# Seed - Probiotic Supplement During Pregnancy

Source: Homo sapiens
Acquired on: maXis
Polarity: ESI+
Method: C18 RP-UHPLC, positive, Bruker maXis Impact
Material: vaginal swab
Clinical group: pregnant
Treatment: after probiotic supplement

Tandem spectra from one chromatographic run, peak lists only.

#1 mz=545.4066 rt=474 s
117.091:3 175.131:2 267.125:2 313.198:3 390.286:2 448.295:2 454.377:2 505.341:3 543.374:3 545.406:100

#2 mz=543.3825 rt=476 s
117.089:70 175.132:43 255.157:40 331.208:48 389.258:54 390.255:51 429.290:57 447.298:75 541.350:100 543.376:53

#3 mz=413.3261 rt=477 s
147.117:5 161.095:4 295.191:5 313.207:10 331.216:8 393.357:4 411.375:7 413.328:100

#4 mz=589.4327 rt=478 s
411.364:100 412.368:25 589.432:16

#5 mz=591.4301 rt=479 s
411.364:100 412.368:39 413.373:6 589.431:13

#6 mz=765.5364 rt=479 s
449.302:6 450.310:2 761.981:2 762.484:3 763.482:4 765.540:100

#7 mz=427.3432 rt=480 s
339.218:4 381.318:15 382.323:6 425.357:5 427.340:100

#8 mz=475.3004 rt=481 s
203.145:5 251.047:78 252.051:16 307.111:100 308.112:13 357.230:4 363.175:78 364.171:25 389.172:6 412.329:8 419.238:8 423.198:14 472.361:9 473.340:7

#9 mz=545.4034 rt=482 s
193.122:8 543.333:9 543.372:11 545.403:100

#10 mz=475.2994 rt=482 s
251.047:100 252.051:14 307.113:75 308.111:17 309.115:9 315.096:13 333.108:6 363.173:82 364.176:23 365.183:7 389.173:25 390.171:8 419.230:5 423.200:7 472.354:11 473.256:7 473.329:7 473.359:7

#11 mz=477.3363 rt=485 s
251.048:13 307.110:19 308.112:4 363.173:18 364.174:6 475.342:5 477.336:100

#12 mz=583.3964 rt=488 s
479.225:1 558.022:1 581.298:2 583.396:100

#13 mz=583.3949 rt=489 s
558.022:1 580.880:1 581.293:1 581.392:2 583.396:100

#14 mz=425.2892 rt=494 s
425.288:100

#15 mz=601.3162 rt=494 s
179.068:10 259.035:14 260.037:2 315.098:34 316.102:5 443.182:4 445.198:2 471.176:8 472.183:2 499.246:11 500.248:2 501.263:4 527.240:14 528.243:4 545.251:14 546.257:4 601.314:100

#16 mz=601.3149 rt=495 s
159.019:3 179.068:17 213.029:3 215.045:2 259.035:22 315.098:47 316.102:7 443.183:6 471.177:11 472.181:2 499.245:16 500.249:4 501.260:5 527.241:18 528.243:5 545.252:16 546.256:4 601.314:100

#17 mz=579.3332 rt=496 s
134.984:4 162.979:9 180.989:52 216.989:15 219.005:8 235.000:27 237.052:8 244.985:24 262.995:100 263.998:8 319.059:12 393.132:4 449.196:6

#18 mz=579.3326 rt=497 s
134.984:4 162.979:8 180.989:56 216.990:16 219.006:8 235.000:29 237.052:8 244.985:23 262.995:100 263.999:10 291.063:4 319.058:13 375.121:6 393.129:5 449.195:6

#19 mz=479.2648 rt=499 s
165.126:5 367.133:11 423.198:30 477.341:6 479.262:100

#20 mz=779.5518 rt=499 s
776.514:3 777.536:5 779.556:100

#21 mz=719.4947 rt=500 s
184.070:4 716.457:15 716.954:11 717.434:3 717.513:7 719.498:100

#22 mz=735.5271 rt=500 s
157.103:2 184.072:2 365.135:2 732.485:2 733.481:4 735.530:100

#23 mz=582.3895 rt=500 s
162.979:4 180.989:5 216.994:3 262.997:15 580.373:6 582.388:100

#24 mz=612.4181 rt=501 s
283.269:1 317.166:3 609.348:5 609.398:4 609.857:3 610.351:3 610.402:1 610.592:1 612.416:100

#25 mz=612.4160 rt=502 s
259.029:1 283.264:4 284.267:1 315.097:2 317.174:2 609.344:4 609.411:3 609.858:1 610.360:2 610.423:1 612.417:100

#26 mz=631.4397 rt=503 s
422.229:2 629.456:7 631.443:100

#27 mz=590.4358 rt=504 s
115.071:4 331.216:6 587.414:100 588.417:50

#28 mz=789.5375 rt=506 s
86.096:1 184.073:2 365.133:1 477.338:1 786.548:1 787.429:2 787.511:1 787.939:1 789.539:100

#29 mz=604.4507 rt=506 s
115.076:6 117.089:7 157.103:4 175.131:7 233.176:8 255.156:5 313.198:10 315.099:6 331.208:17 371.242:5 389.247:13 447.294:20 505.339:10 563.374:10 601.312:10 602.317:9 602.447:4 604.450:100

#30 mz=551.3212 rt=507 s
139.108:1 391.176:1 393.188:1 395.202:1 421.182:2 449.251:8 450.257:3 451.269:6 452.266:1 477.245:9 478.248:3 493.244:1 495.255:3 496.261:1 549.304:5 549.369:1 551.321:100

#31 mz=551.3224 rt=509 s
449.251:8 451.274:9 477.247:12 478.253:3 495.257:9 549.377:6 551.322:100

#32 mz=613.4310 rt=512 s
611.406:24 611.912:15 613.430:100

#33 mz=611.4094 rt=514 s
283.266:2 317.169:5 327.228:4 561.363:3 608.371:3 609.341:24 609.397:7 611.407:100

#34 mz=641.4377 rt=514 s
283.267:3 311.295:2 325.197:1 638.428:3 639.404:2 639.452:2 639.885:2 641.437:100

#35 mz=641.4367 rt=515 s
135.004:1 175.132:1 325.201:2 638.418:1 639.365:1 639.435:1 641.437:100

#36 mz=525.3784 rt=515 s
211.093:7 522.596:10 523.365:40 523.600:6 525.378:100

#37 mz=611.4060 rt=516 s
141.090:9 283.262:16 311.196:10 609.344:67 609.406:32 609.836:13 611.406:100

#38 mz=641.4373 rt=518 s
305.154:1 639.377:1 639.413:1 641.436:100

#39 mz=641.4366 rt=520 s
311.292:1 337.104:1 449.250:1 638.604:1 639.440:1 639.880:1 641.437:100

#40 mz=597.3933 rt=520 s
261.132:5 574.390:12 574.892:8 594.332:5 595.427:5 597.391:100

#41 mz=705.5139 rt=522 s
184.075:7 337.106:3 365.141:4 366.138:4 563.551:8 564.551:3 702.484:3 703.444:6 703.498:9 705.515:100

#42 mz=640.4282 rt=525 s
283.262:2 325.196:2 590.903:1 637.425:2 638.451:1 638.912:1 640.430:100

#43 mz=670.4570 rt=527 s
365.137:1 667.087:1 667.392:2 667.471:3 667.521:3 667.893:1 668.386:2 668.521:1 670.457:100

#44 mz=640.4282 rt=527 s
283.260:7 311.292:4 312.297:2 637.350:3 637.386:4 638.365:3 640.430:100

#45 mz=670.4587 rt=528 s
365.136:1 667.082:1 667.390:1 667.535:1 668.512:1 668.894:1 670.459:100

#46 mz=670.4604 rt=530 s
667.389:1 667.449:1 670.459:100

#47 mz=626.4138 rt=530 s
541.009:9 623.035:100 624.037:27 626.414:31

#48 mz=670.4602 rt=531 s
407.204:4 667.089:1 667.416:1 670.459:100

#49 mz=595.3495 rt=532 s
391.203:6 493.243:8 537.266:29 538.272:9 539.292:7 593.332:100 595.347:31

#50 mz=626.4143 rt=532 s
478.997:5 541.012:11 559.019:5 623.035:100 624.037:25 626.414:21

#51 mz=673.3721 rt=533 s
407.207:5 669.947:4 670.459:100 670.961:80 671.462:36 673.376:7

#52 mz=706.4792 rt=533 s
109.100:4 184.074:9 365.141:15 366.136:7 563.544:12 564.549:6 669.460:5 670.456:15 670.958:6 671.453:10 703.420:6 703.472:7 703.524:5 704.539:8 706.482:100

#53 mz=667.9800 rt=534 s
311.295:73 407.207:62 617.303:32 665.448:52 665.500:100

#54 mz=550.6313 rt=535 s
249.144:6 321.243:3 547.295:3 550.630:100

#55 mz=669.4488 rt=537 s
311.297:2 325.197:2 365.135:1 633.907:1 666.448:1 666.495:1 666.771:1 667.086:6 667.418:4 667.487:2 669.450:100

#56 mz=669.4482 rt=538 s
311.298:3 365.137:2 619.391:2 666.502:2 666.743:4 667.082:3 667.431:4 667.510:1 669.448:100

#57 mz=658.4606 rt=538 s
97.064:10 115.075:25 116.075:10 156.094:14 175.131:14 305.152:17 329.196:14 387.243:23 445.277:21 503.319:20 620.414:12 655.433:100 655.934:41 656.432:37 656.936:18

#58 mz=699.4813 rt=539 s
175.133:1 184.070:1 313.202:1 401.226:1 409.269:2 525.352:1 563.544:2 696.451:2 697.424:1 697.479:2 699.477:100

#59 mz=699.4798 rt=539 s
184.074:2 233.175:1 380.246:1 389.254:1 401.229:1 409.268:1 438.288:1 438.784:1 447.293:1 467.309:1 496.344:1 525.348:1 525.851:1 669.963:1 696.475:1 697.467:1 699.479:100

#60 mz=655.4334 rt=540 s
185.115:2 337.102:5 338.125:4 632.430:7 632.938:2 633.435:3 652.418:6 653.437:3 653.497:3 655.435:100
